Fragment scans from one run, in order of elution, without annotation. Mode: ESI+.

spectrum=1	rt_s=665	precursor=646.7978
#m/z	abundance
115.965	257
117.093	334
155.078	250
156.993	300
157.106	222
174.074	465
175.135	508
203.095	632
231.943	222
232.115	441
233.113	285
233.180	289
255.233	536
261.136	342
313.202	302
319.187	523
331.208	219
337.109	999
342.224	214
380.251	305
389.251	581
409.265	317
429.286	279
438.287	332
447.298	405
467.324	256
467.823	212
481.231	287
496.332	221
505.336	677
506.343	267
539.278	216
563.382	523
621.423	280
643.484	199

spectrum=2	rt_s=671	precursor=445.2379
#m/z	abundance
179.069	80
259.036	103
315.097	91
389.175	137
390.173	52
443.339	999
445.236	449

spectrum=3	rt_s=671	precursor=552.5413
#m/z	abundance
236.241	114
238.253	61
250.256	424
251.259	72
252.270	147
264.270	999
265.275	151
268.267	51
278.286	77
282.280	185
283.283	53
550.633	226

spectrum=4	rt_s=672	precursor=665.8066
#m/z	abundance
115.076	450
117.089	591
157.125	272
174.074	519
175.134	538
186.126	312
203.095	317
215.147	354
232.115	290
233.177	315
261.139	261
313.202	292
351.222	419
371.246	361
380.249	520
380.748	261
389.252	890
409.271	718
409.771	366
438.295	500
438.794	306
447.295	999
448.296	275
467.304	520
467.816	428
496.335	414
496.834	337
505.337	755
525.353	363
525.855	252
526.361	332
539.272	257
554.883	323
563.387	973
621.419	919
663.470	939

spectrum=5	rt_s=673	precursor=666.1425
#m/z	abundance
87.049	239
99.082	216
115.076	416
117.093	533
157.108	245
157.120	281
175.137	499
186.128	294
232.116	227
261.134	230
290.154	205
313.206	263
331.209	241
351.227	249
371.241	349
380.247	339
389.254	585
409.272	399
429.286	219
438.287	358
438.797	280
447.296	999
467.308	489
467.814	366
496.337	463
505.338	774
506.336	236
562.369	181
563.377	628
597.321	203
621.422	735
622.434	347
663.472	661
664.476	408

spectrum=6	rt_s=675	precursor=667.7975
#m/z	abundance
99.084	31
117.091	54
157.121	38
174.074	62
175.132	36
186.127	26
203.095	29
232.115	63
233.116	30
233.175	28
249.066	44
261.133	39
313.203	56
351.229	33
380.246	53
389.251	67
409.271	56
409.772	60
429.282	27
438.289	86
447.297	127
448.296	34
467.311	83
496.337	50
496.835	27
503.325	31
505.338	85
525.354	46
525.857	28
554.371	29
563.381	89
583.394	32
621.427	95
622.418	29
667.795	999

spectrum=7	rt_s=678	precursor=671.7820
#m/z	abundance
87.044	73
99.082	70
117.089	79
155.080	125
174.073	168
175.132	71
191.021	70
203.096	223
204.093	64
209.033	110
232.117	275
233.112	54
247.051	73
249.065	166
251.062	70
261.137	75
262.131	59
290.159	68
307.107	137
347.142	57
365.151	100
423.188	116
425.187	60
481.238	90
505.333	83
539.274	85
563.379	99
597.323	109
621.421	150
655.360	116
656.364	71
667.797	174
668.128	999
668.469	640
668.797	323
669.137	116

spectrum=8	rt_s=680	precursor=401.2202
#m/z	abundance
133.977	70
147.115	160
189.168	43
191.146	164
192.145	53
208.040	62
246.096	65
248.071	234
249.073	46
250.071	86
262.050	88
263.054	47
264.103	243
265.108	78
266.099	155
267.101	44
271.113	60
278.079	72
279.083	60
291.081	82
317.135	62
325.148	72
325.655	57
329.051	69
330.042	50
344.665	152
346.175	53
347.137	58
352.682	999
353.182	240
353.680	498
354.181	162
354.682	88
399.310	447

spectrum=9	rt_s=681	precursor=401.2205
#m/z	abundance
116.971	55
133.103	50
147.116	201
191.144	190
208.042	65
230.061	83
246.092	85
248.074	254
250.065	91
262.049	50
264.103	335
265.106	52
266.100	65
271.111	134
278.083	110
291.083	58
325.149	81
325.653	58
328.042	53
344.669	103
345.174	64
345.663	55
352.682	999
353.183	313
353.681	263
354.182	206
354.681	93
399.310	388

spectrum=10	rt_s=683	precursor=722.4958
#m/z	abundance
439.207	110
495.270	641
496.272	247
497.276	56
551.333	999
552.335	363
607.393	901
608.399	387
609.399	81
663.459	640
664.462	296
665.467	84
685.441	828
686.447	182

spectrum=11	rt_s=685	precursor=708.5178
#m/z	abundance
283.259	47
365.140	999
366.140	238
495.269	197
496.272	68
551.330	338
552.330	108
607.396	216
608.399	78
663.457	295
664.462	101
705.567	94

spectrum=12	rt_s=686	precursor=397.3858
#m/z	abundance
95.087	430
105.070	365
109.102	408
133.101	357
133.976	303
135.118	357
147.118	999
149.133	288
159.116	306
161.136	751

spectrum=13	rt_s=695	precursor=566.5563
#m/z	abundance
236.240	242
237.242	75
252.272	134
264.271	999
265.273	223
282.283	179
283.285	47
548.545	71

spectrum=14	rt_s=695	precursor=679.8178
#m/z	abundance
117.092	247
157.104	67
157.125	68
175.132	87
186.125	63
233.177	60
255.160	70
313.200	51
337.106	516
338.108	133
342.722	50
351.229	84
365.138	999
366.141	274
371.244	74
380.249	171
380.749	63
389.251	189
409.272	247
409.772	103
438.293	253
438.788	70
447.293	235
467.316	144
467.810	94
496.332	137
496.831	106
505.339	187
525.355	64
554.378	80
554.865	50
563.381	114
564.374	78
603.409	50
621.423	203
622.429	67

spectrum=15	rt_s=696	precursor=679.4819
#m/z	abundance
81.032	45
108.088	60
115.077	58
117.092	139
157.102	49
157.124	47
175.136	121
186.125	76
215.156	50
233.175	73
283.266	50
313.203	69
337.106	436
338.111	75
351.229	79
365.138	999
366.140	176
380.248	122
389.252	171
408.263	47
409.270	167
409.774	60
438.291	187
438.792	62
447.293	206
467.314	128
467.810	70
496.329	95
496.839	48
505.339	134
525.352	89
525.852	57
554.367	68
563.380	155
583.401	46
621.417	117

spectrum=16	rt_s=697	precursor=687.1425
#m/z	abundance
99.082	23
117.091	50
157.104	21
157.124	28
174.073	21
175.134	37
186.125	30
313.201	25
331.214	25
351.228	32
371.244	23
380.246	44
389.253	60
409.270	64
409.772	37
429.287	21
438.291	61
438.792	39
447.294	110
467.313	72
467.811	29
487.327	18
496.331	52
496.834	39
505.340	57
506.337	18
525.356	44
554.376	31
554.880	23
563.377	62
583.403	18
621.420	61
622.427	30
679.466	87
685.437	27
687.142	999

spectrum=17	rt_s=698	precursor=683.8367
#m/z	abundance
99.082	304
117.092	897
157.123	426
175.134	473
186.126	353
233.176	272
313.201	466
338.108	267
351.228	555
351.732	275
365.140	436
366.145	526
371.244	303
380.250	662
389.254	830
409.270	574
409.770	307
438.289	870
438.791	592
447.296	905
448.302	308
467.312	869
496.332	831
496.833	382
505.338	999
506.341	323
525.353	342
525.857	405
554.881	292
563.380	840
564.383	304
621.420	696
622.425	265
679.463	853
680.463	450
681.570	469

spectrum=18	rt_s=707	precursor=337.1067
#m/z	abundance
115.966	47
117.960	53
135.975	42
201.045	42
335.189	148
337.107	999

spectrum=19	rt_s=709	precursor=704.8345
#m/z	abundance
108.086	48
117.091	115
157.124	51
175.136	49
186.127	59
309.281	124
310.282	77
313.200	56
331.208	45
365.137	999
366.143	158
371.241	51
380.249	107
389.252	118
409.272	138
409.781	46
438.288	103
438.789	52
439.291	45
445.272	49
447.292	129
467.313	88
467.815	49
496.337	68
496.834	44
505.336	107
525.356	86
525.861	47
554.377	54
554.882	49
563.380	98
583.389	52
612.426	44
621.421	97
679.467	128
680.471	43

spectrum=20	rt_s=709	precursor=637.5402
#m/z	abundance
635.526	31
637.542	999

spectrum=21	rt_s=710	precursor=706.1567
#m/z	abundance
87.045	25
117.091	33
157.105	35
157.125	32
175.135	50
186.125	45
233.178	29
309.285	31
310.284	26
331.211	28
342.227	37
351.228	37
365.136	442
366.141	116
380.250	52
389.253	52
409.265	56
409.766	37
438.292	53
438.794	30
447.295	85
448.302	33
467.314	68
467.818	61
496.332	67
496.827	32
505.340	70
525.359	48
554.380	24
563.375	55
583.391	23
583.895	29
621.415	58
679.462	84
680.470	26
706.154	999

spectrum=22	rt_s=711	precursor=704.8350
#m/z	abundance
99.082	56
108.087	58
117.092	99
175.134	185
186.128	95
233.175	82
244.168	65
309.281	173
310.284	71
331.210	73
351.228	74
365.139	999
366.141	132
380.248	141
380.749	58
389.251	94
409.271	182
409.772	77
438.291	179
438.798	78
447.296	195
467.313	135
467.810	61
496.333	179
496.841	82
505.337	104
506.339	73
525.356	92
554.380	62
563.380	122
583.393	77
612.416	61
621.421	153
622.432	66
679.473	91
680.473	62

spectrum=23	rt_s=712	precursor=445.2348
#m/z	abundance
117.960	74
179.067	142
259.039	90
315.099	153
333.111	117
343.164	49
389.171	126
443.338	999
445.237	503

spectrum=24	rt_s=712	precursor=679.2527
#m/z	abundance
115.967	41
283.264	314
284.270	60
337.106	521
338.112	150
365.137	999
366.141	250

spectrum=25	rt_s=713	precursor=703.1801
#m/z	abundance
81.033	143
117.091	257
157.107	193
157.124	178
175.133	306
186.123	192
233.176	127
309.277	256
313.199	233
331.211	141
342.221	133
365.139	999
371.243	203
380.252	270
389.255	339
390.258	133
409.271	533
409.775	126
438.288	444
438.790	141
447.294	531
448.300	118
467.314	527
467.813	206
496.334	421
496.832	128
505.338	406
525.354	280
525.863	152
554.377	180
563.380	370
564.384	120
583.394	160
621.419	269
679.464	253
680.468	192

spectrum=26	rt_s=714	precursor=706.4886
#m/z	abundance
99.081	17
117.091	47
157.122	17
175.136	26
186.126	23
233.175	28
255.158	17
313.202	21
331.209	27
342.220	20
365.138	268
366.141	54
380.251	40
389.253	60
400.263	18
409.268	72
409.774	22
438.290	74
438.793	38
447.296	62
467.315	62
467.814	34
496.334	60
496.831	27
505.338	57
525.356	52
554.374	18
554.876	25
563.376	58
564.389	18
583.398	18
621.420	44
622.425	18
679.464	66
680.470	34
706.489	999

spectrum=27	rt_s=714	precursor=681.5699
#m/z	abundance
337.107	488
338.106	74
365.138	999
366.142	251
681.568	974

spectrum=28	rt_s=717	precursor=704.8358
#m/z	abundance
87.045	112
117.091	246
157.107	115
157.122	144
175.134	249
186.125	192
233.176	127
309.282	227
313.200	157
331.210	112
342.222	108
351.223	110
365.137	999
366.140	128
380.248	246
380.750	116
389.254	266
409.269	353
409.771	132
438.288	267
438.791	173
447.294	372
467.313	352
467.811	217
496.333	356
496.836	137
505.337	259
525.356	181
525.854	108
554.373	163
563.375	215
564.383	122
583.390	133
621.419	319
679.459	373
680.467	151

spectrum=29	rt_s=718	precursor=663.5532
#m/z	abundance
663.466	131
663.554	999

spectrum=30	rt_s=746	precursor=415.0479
#m/z	abundance
105.034	489
149.060	999
150.063	93
150.984	190
168.993	53
169.998	42
194.976	60
195.010	101
210.989	42
212.984	132
220.991	71
239.001	214
240.001	42
248.903	53
265.018	50
283.027	356

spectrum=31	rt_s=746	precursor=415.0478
#m/z	abundance
105.033	363
149.060	999
150.064	70
150.987	88
168.998	62
194.977	74
195.010	110
212.985	139
239.000	193
265.015	69
283.027	249
284.026	46

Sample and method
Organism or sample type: Homo sapiens
Acquired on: maXis
Study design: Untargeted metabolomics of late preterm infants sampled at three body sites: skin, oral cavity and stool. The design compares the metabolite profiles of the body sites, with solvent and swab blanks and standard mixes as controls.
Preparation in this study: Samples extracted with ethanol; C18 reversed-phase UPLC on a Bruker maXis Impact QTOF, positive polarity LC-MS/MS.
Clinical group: healthy late preterm infant
Method: C18 RP-UPLC maXis Impact positive mode
Material: feces
